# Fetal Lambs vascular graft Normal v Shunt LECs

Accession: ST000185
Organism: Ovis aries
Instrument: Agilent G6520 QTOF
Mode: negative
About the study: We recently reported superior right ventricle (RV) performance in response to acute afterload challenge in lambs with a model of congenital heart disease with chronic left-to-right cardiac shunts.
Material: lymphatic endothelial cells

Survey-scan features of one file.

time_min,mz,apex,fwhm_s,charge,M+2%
2.18,350.306,4.8e3,20,-,-
2.18,396.345,3.4e3,15,-,-
2.18,421.223,3.2e3,32,1,-
2.18,472.876,2.4e3,10,-,-
2.18,502.891,1.7e3,17,-,-
2.18,522.520,1.6e3,17,-,-
2.18,632.629,1.4e3,18,-,-
2.18,597.525,1.4e3,10,-,-
2.18,644.596,1.4e3,21,-,-
2.18,341.303,1.4e3,20,-,-
2.20,320.901,3.6e3,16,-,-
2.20,396.348,3.6e3,17,-,-
2.20,504.888,2.9e3,16,-,-
2.20,429.878,2.0e3,13,-,-
2.20,508.882,1.5e3,15,-,-
2.20,162.049,1.4e3,22,-,-
2.22,143.035,4.2e3,111,-,-
2.22,212.088,2.7e3,17,-,-
2.22,178.087,2.7e3,16,-,-
2.22,331.190,2.7e3,40,-,-
2.22,225.067,2.6e3,9,-,-
2.22,1030.011,2.2e3,56,-,-
2.22,328.123,2.1e3,5,-,-
2.22,434.866,2.0e3,17,-,-
2.22,630.616,2.0e3,19,-,-
2.22,486.899,1.6e3,18,-,-
2.22,690.631,1.4e3,14,1,-
2.22,423.252,1.4e3,16,-,-
2.23,537.507,3.7e3,23,1,-
2.23,596.526,3.6e3,20,-,-
2.23,192.997,3.2e3,8,-,-
2.23,112.051,2.9e3,32,-,-
2.23,332.127,1.9e3,12,-,-
2.23,227.070,1.7e3,19,-,-
2.23,284.925,1.6e3,15,-,-
2.23,363.180,1.5e3,20,-,-
2.25,156.064,4.7e3,19,-,-
2.25,205.160,3.3e3,23,-,-
2.25,459.199,2.8e3,22,-,-
2.25,320.132,1.8e3,18,-,-
2.25,327.162,1.5e3,23,-,-
2.27,101.025,4.2e3,30,-,-
2.27,131.035,2.5e3,34,-,-
2.27,446.191,2.5e3,24,-,-
2.28,170.080,3.5e3,20,-,-
2.28,224.086,2.5e3,8,-,-
2.28,572.479,2.0e3,25,1,38
2.28,149.046,1.9e3,39,-,-
2.30,520.503,1.6e3,7,-,-
2.32,184.060,3.5e3,27,-,-
2.32,295.126,1.9e3,20,-,-
2.32,472.877,1.6e3,9,-,-
2.32,1040.039,1.6e3,26,-,-
2.33,408.210,1.5e3,19,-,-
2.33,480.168,1.4e3,16,-,-
2.35,146.081,1.9e3,22,-,-
2.38,263.038,2.5e3,33,-,-
2.38,171.100,1.4e3,14,-,-
2.38,706.993,1.4e3,87,-,-
2.38,135.045,1.3e3,33,-,-
2.40,207.009,5.3e3,22,-,-
2.40,394.193,2.2e3,18,-,-
2.40,224.089,1.9e3,5,-,-
2.40,478.280,1.8e3,27,-,-
2.40,114.054,1.7e3,22,-,-
2.42,249.017,4.1e3,19,-,-
2.42,360.136,1.9e3,19,-,-
2.42,343.169,1.5e3,9,-,-
2.47,410.853,2.2e3,25,-,-
2.48,302.989,2.7e3,94,-,-
2.48,115.076,2.4e3,24,-,-
2.48,304.987,1.8e3,9,-,-
2.48,252.903,1.5e3,88,-,-
2.50,361.010,1.9e3,7,-,-
2.53,244.966,3.7e3,160,-,-
2.53,196.876,2.0e3,21,-,-
2.53,227.069,1.5e3,14,-,-
2.55,300.992,4.3e3,95,-,-
2.55,187.010,3.7e3,18,-,-
2.55,997.014,2.7e3,20,-,-
2.55,182.963,2.0e3,27,-,-
2.55,227.201,1.9e3,45,-,-
2.55,360.141,1.6e3,16,-,-
2.55,129.091,1.6e3,22,-,-
2.57,408.860,2.1e3,42,-,-
2.57,220.922,1.9e3,18,-,-
2.57,339.200,1.6e3,12,-,-
2.58,233.154,2.4e3,13,-,-
2.58,125.032,2.3e3,26,-,-
2.58,279.041,2.3e3,11,-,-
2.58,286.977,1.3e3,18,-,-
2.60,311.165,4.5e3,13,-,-
2.60,978.982,1.7e3,12,-,-
2.60,1008.027,1.5e3,29,-,-
2.60,1032.982,1.4e3,19,-,-
2.62,120.038,3.6e3,55,-,-
2.62,171.101,1.8e3,19,-,-
2.62,361.015,1.5e3,14,-,-
2.62,293.192,1.5e3,14,-,-
2.62,227.950,1.4e3,14,-,-
2.62,438.857,1.3e3,52,-,-
2.63,111.020,4.2e3,17,-,-
2.63,278.942,2.4e3,8,-,-
2.63,277.196,1.6e3,30,-,-
2.63,330.179,1.4e3,4,-,-
2.65,265.154,3.0e3,10,-,-
2.65,410.856,2.3e3,47,-,-
2.65,280.945,2.1e3,9,-,-
2.65,867.003,1.8e3,40,-,-
2.65,412.851,1.8e3,14,-,-
2.65,202.027,1.6e3,23,-,-
2.65,188.010,1.4e3,19,-,-
2.67,1031.977,4.0e3,33,-,-
2.67,305.218,3.9e3,17,-,-
2.67,137.038,3.9e3,13,-,-
2.67,291.199,3.4e3,18,-,-
2.67,201.112,2.7e3,21,-,-
2.67,319.230,2.7e3,19,-,-
2.67,855.980,2.6e3,16,-,-
2.67,882.998,2.1e3,20,1,-
2.67,192.881,2.1e3,53,-,-
2.67,830.593,1.8e3,5,-,-
2.67,1033.987,1.8e3,46,-,-
2.67,304.988,1.8e3,79,-,-
2.67,406.864,1.6e3,36,-,-
2.67,468.888,1.4e3,23,-,-
2.68,763.563,3.7e3,9,-,-
2.68,875.651,3.0e3,5,1,-
2.68,804.581,3.0e3,5,1,47
2.68,216.926,2.9e3,22,-,-
2.68,276.947,2.7e3,20,-,-
2.68,868.590,2.7e3,5,1,-
2.68,194.878,2.5e3,45,-,-
2.68,218.923,2.5e3,15,-,-
2.68,842.574,2.1e3,7,-,-
2.68,616.468,2.0e3,5,-,-
2.68,847.627,1.9e3,7,-,-
2.68,849.629,1.8e3,11,-,-
2.68,852.587,1.6e3,7,-,-
2.68,994.030,1.6e3,44,-,-
2.68,925.663,1.6e3,6,-,-
2.68,236.180,1.6e3,4,-,-
2.68,901.663,1.6e3,5,-,-
2.68,297.240,1.5e3,22,-,-
2.68,822.580,1.5e3,11,-,-
2.68,727.992,1.4e3,29,-,-
2.70,762.570,5.1e3,3,-,-
2.70,778.569,4.6e3,7,-,-
2.70,792.562,4.5e3,6,1,63
2.70,791.550,2.4e3,8,-,-
2.70,832.644,1.9e3,6,-,-
2.70,873.666,1.4e3,6,-,-
2.72,728.559,4.5e3,10,1,21
2.72,736.526,3.3e3,6,1,-
2.72,742.539,3.1e3,9,1,-
2.72,788.529,2.3e3,7,-,-
2.72,760.529,1.9e3,6,-,-
2.72,639.434,1.5e3,5,-,-
2.73,227.073,1.3e3,7,-,-
2.75,720.496,1.5e3,7,1,-
2.75,309.145,1.4e3,11,-,-
2.75,240.080,1.4e3,29,-,-
2.77,318.116,3.6e3,60,-,-
2.77,744.548,2.2e3,9,1,-
2.77,241.084,2.1e3,8,-,-
2.77,234.041,1.6e3,9,-,-
2.78,283.161,2.6e3,31,-,-
2.78,295.125,1.9e3,19,-,-
2.80,235.009,3.6e3,5,-,-
2.82,859.549,1.6e3,7,1,-
2.82,224.089,1.5e3,10,-,-
2.82,243.967,1.4e3,62,-,-
2.82,857.540,1.4e3,7,1,-
2.83,256.235,2.5e3,43,-,-
2.83,833.536,2.0e3,7,1,-
2.83,489.276,2.0e3,7,-,-
2.83,807.516,1.7e3,5,1,-
2.85,809.533,1.6e3,7,1,-
2.85,835.548,1.4e3,7,-,-
2.87,769.503,2.9e3,10,-,-
2.87,791.491,2.7e3,7,-,-
2.88,473.280,4.1e3,7,1,-
2.90,335.225,5.0e3,6,1,-
2.90,311.159,4.5e3,15,-,-
2.90,381.230,2.9e3,10,1,-
2.90,395.245,2.7e3,6,-,-
2.90,132.092,2.2e3,45,-,-
2.90,170.833,1.5e3,154,-,-
2.90,439.272,1.5e3,8,-,-
2.92,351.220,3.4e3,6,-,-
2.92,528.310,2.2e3,13,1,-
2.92,425.257,1.8e3,9,-,-
2.92,770.510,1.4e3,10,-,-
2.93,337.204,4.9e3,6,-,-
2.93,526.292,3.9e3,13,-,-
2.93,759.518,1.6e3,9,-,-
2.93,411.236,1.3e3,10,-,-
2.95,761.536,4.2e3,8,1,20
2.95,524.278,3.9e3,14,1,-
2.95,745.504,3.4e3,9,-,-
2.95,323.190,2.5e3,6,-,-
2.95,360.138,1.9e3,17,-,-
2.95,342.156,1.8e3,17,-,-
2.95,363.226,1.8e3,16,-,-
2.95,201.113,1.5e3,8,-,-
2.95,370.125,1.5e3,41,-,-
2.95,328.142,1.4e3,17,-,-
2.97,353.204,4.0e3,10,-,-
2.97,193.027,2.4e3,17,-,-
2.97,397.226,1.9e3,8,-,-
2.97,525.278,1.5e3,11,-,-
2.97,441.252,1.4e3,14,-,-
2.97,387.186,1.4e3,16,-,-
2.98,480.308,4.6e3,15,-,-
2.98,299.139,3.1e3,7,-,-
2.98,493.321,2.7e3,8,-,-
2.98,285.121,2.2e3,22,-,-
2.98,397.221,2.2e3,12,-,-
2.98,450.288,1.8e3,11,-,-
3.00,395.385,1.7e3,9,-,-
3.00,107.035,1.3e3,46,-,-
3.00,70.067,1.3e3,59,-,-
3.02,479.297,2.9e3,15,-,-
3.02,495.331,2.1e3,12,-,-
3.02,425.363,2.0e3,7,-,-
3.02,439.374,1.5e3,9,-,-
3.03,425.360,2.1e3,10,-,-
3.03,381.370,1.9e3,9,-,-
3.05,393.373,3.0e3,9,1,-
3.05,250.145,2.3e3,9,-,-
3.05,481.312,2.2e3,12,-,-
3.05,411.348,2.0e3,11,-,-
3.05,360.140,2.0e3,21,-,-
3.07,353.341,3.6e3,6,-,-
3.07,390.266,3.6e3,11,-,-
3.07,389.340,3.2e3,11,1,-
3.07,263.037,2.6e3,29,-,-
3.07,342.158,2.3e3,49,-,-
3.07,391.356,2.2e3,10,-,-
3.08,251.133,4.2e3,8,-,-
3.08,328.145,1.9e3,12,-,-
3.08,419.254,1.9e3,12,-,-
3.08,183.012,1.7e3,12,-,-
3.10,373.175,3.9e3,66,-,-
3.10,388.251,3.3e3,11,1,-
3.10,307.161,2.9e3,8,1,-
3.10,351.325,2.4e3,11,-,-
3.10,285.118,2.2e3,19,-,-
3.10,397.330,2.1e3,14,1,-
3.10,408.209,1.9e3,36,-,-
3.10,212.088,1.7e3,26,-,-
3.10,202.987,1.6e3,18,-,-
3.10,391.247,1.3e3,8,-,-
3.12,361.310,5.0e3,10,1,-
3.12,210.075,4.3e3,27,-,-
3.12,341.271,3.8e3,11,-,-
3.12,394.192,2.8e3,37,-,-
3.12,309.151,2.6e3,11,-,-
3.12,369.301,2.6e3,14,-,-
3.12,385.310,2.5e3,10,1,-
3.12,295.127,2.3e3,20,-,-
3.12,362.236,1.8e3,10,-,-
3.12,194.876,1.7e3,15,-,-
3.12,241.219,1.3e3,16,-,-
3.13,437.260,2.1e3,4,-,-
3.13,291.200,2.0e3,15,-,-
3.13,499.363,1.8e3,11,-,-
3.13,323.291,1.7e3,8,-,-
3.13,134.047,1.7e3,93,-,-
3.15,338.313,5.3e3,10,-,-
3.15,237.116,4.1e3,12,-,-
3.15,335.293,3.7e3,11,-,-
3.15,356.275,1.9e3,10,-,-
3.15,326.277,1.6e3,11,-,-
3.15,224.094,1.3e3,12,-,-
3.17,313.235,2.4e3,14,-,-
3.17,224.098,1.8e3,7,-,-
3.17,464.320,1.6e3,9,-,-
3.17,511.329,1.6e3,5,-,-
3.17,377.243,1.4e3,7,-,-
3.18,463.326,4.5e3,14,-,-
3.18,481.296,1.5e3,4,-,-
3.20,210.083,5.2e3,11,-,-
3.20,296.261,3.0e3,6,-,-
3.20,319.258,2.9e3,8,-,-
3.20,507.300,2.7e3,12,-,-
3.20,422.324,2.3e3,18,-,-
3.22,909.549,3.2e3,14,1,-
3.22,379.250,2.9e3,13,-,-
3.22,907.531,1.9e3,6,-,-
3.22,217.980,1.4e3,7,-,-
3.22,380.254,1.3e3,7,-,-
3.23,408.863,1.7e3,22,-,-
3.25,483.298,2.5e3,12,-,-
3.25,211.083,2.3e3,16,-,-
3.25,1024.610,1.6e3,19,1,-
3.27,242.910,3.7e3,8,-,-
3.27,291.227,3.0e3,7,-,-
3.27,394.196,2.1e3,11,-,-
3.27,138.021,1.7e3,15,-,-
3.27,321.232,1.5e3,14,-,-
3.28,240.913,4.8e3,8,-,-
3.28,271.107,4.2e3,71,-,-
3.28,381.336,1.8e3,19,-,-
3.28,121.040,1.6e3,21,-,-
3.30,195.070,4.1e3,17,-,-
3.30,160.957,1.8e3,10,-,-
3.30,863.564,1.5e3,12,1,-
3.32,229.054,2.5e3,16,-,-
3.32,377.233,1.6e3,7,-,-
3.33,859.532,3.1e3,16,1,-
3.33,458.189,2.9e3,27,-,-
3.33,461.308,2.9e3,17,-,-
3.33,207.136,1.4e3,21,-,-
3.33,511.311,1.4e3,5,-,-
3.35,533.287,5.1e3,21,1,29
3.35,272.230,2.4e3,17,-,-
3.35,230.999,2.2e3,13,-,-
3.35,242.078,1.7e3,31,-,-
3.35,212.084,1.4e3,14,-,-
3.37,861.550,4.3e3,16,1,-
3.37,345.245,2.3e3,26,-,-
3.37,394.292,1.9e3,17,-,-
3.37,135.971,1.6e3,13,-,-
3.37,958.973,1.4e3,65,-,-
3.37,420.307,1.4e3,16,-,-
3.38,277.214,4.9e3,17,1,-
3.38,249.184,4.9e3,19,-,-
3.38,217.010,4.7e3,43,-,-
3.38,556.276,4.6e3,19,-,-
3.38,395.290,2.4e3,19,-,-
3.38,351.223,2.3e3,26,-,-
3.38,529.259,1.8e3,21,-,-
3.38,483.286,1.8e3,11,1,-
3.38,321.237,1.5e3,8,-,-
3.38,833.519,1.3e3,16,-,-
3.40,195.138,3.1e3,22,-,-
3.40,482.175,2.3e3,25,-,-
3.42,166.050,3.7e3,13,-,-
3.42,121.036,1.9e3,16,-,-
3.42,234.040,1.6e3,31,-,-
3.42,194.878,1.5e3,68,-,-
3.42,397.207,1.4e3,13,-,-
3.43,239.077,4.3e3,26,-,-
3.43,251.202,3.2e3,14,-,-
3.43,168.066,2.6e3,50,-,-
3.43,229.145,2.5e3,7,-,-
3.43,131.038,1.7e3,10,-,-
3.43,149.046,1.6e3,10,-,-
3.43,225.183,1.5e3,16,-,-
3.45,213.185,4.6e3,20,-,-
3.45,300.260,2.6e3,21,-,-
3.45,435.299,2.5e3,17,1,-
3.45,85.031,1.5e3,16,-,-
3.45,360.139,1.5e3,17,-,-
3.45,339.196,1.3e3,20,-,-
3.47,399.221,2.1e3,18,-,-
3.47,229.149,2.1e3,11,-,-
3.47,234.042,1.6e3,7,-,-
3.47,244.198,1.4e3,20,-,-
3.47,253.117,1.3e3,5,-,-
3.48,217.010,4.6e3,6,-,-
3.48,210.076,3.8e3,35,-,-
3.48,173.093,1.7e3,11,-,-
3.48,171.101,1.5e3,8,-,-
3.50,319.228,2.8e3,25,1,-
3.50,343.232,1.7e3,13,-,-
3.50,242.077,1.7e3,7,-,-
3.50,115.070,1.6e3,10,-,-
3.50,170.080,1.4e3,59,-,-
3.53,351.132,2.6e3,32,-,-
3.55,223.170,2.6e3,20,-,-
3.55,270.159,1.8e3,18,-,-
3.55,150.052,1.7e3,26,-,-
3.55,339.110,1.5e3,35,-,-
3.57,185.154,4.1e3,17,-,-
3.57,267.161,3.6e3,12,-,-
3.57,295.227,2.8e3,12,-,-
3.57,276.948,1.5e3,32,-,-
3.57,408.860,1.4e3,42,-,-
3.58,220.146,2.3e3,14,-,-
3.58,182.074,2.0e3,51,-,-
3.58,410.854,1.6e3,10,-,-
3.58,355.156,1.5e3,22,-,-
3.58,149.043,1.4e3,7,-,-
3.60,207.067,4.3e3,131,-,-
3.60,221.154,4.0e3,14,1,-
3.60,236.105,3.6e3,12,-,-
3.60,325.185,2.0e3,17,-,-
3.60,291.198,1.9e3,22,-,-
3.60,283.161,1.7e3,8,-,-
3.60,132.093,1.3e3,16,-,-
3.62,368.116,4.5e3,61,-,-
3.62,482.292,4.1e3,19,1,-
3.62,227.101,2.7e3,26,-,-
3.62,473.234,1.8e3,21,-,-
3.62,203.006,1.7e3,7,-,-
3.63,613.394,4.6e3,21,1,18
3.63,121.032,2.4e3,44,-,-
3.63,369.260,1.8e3,18,-,-
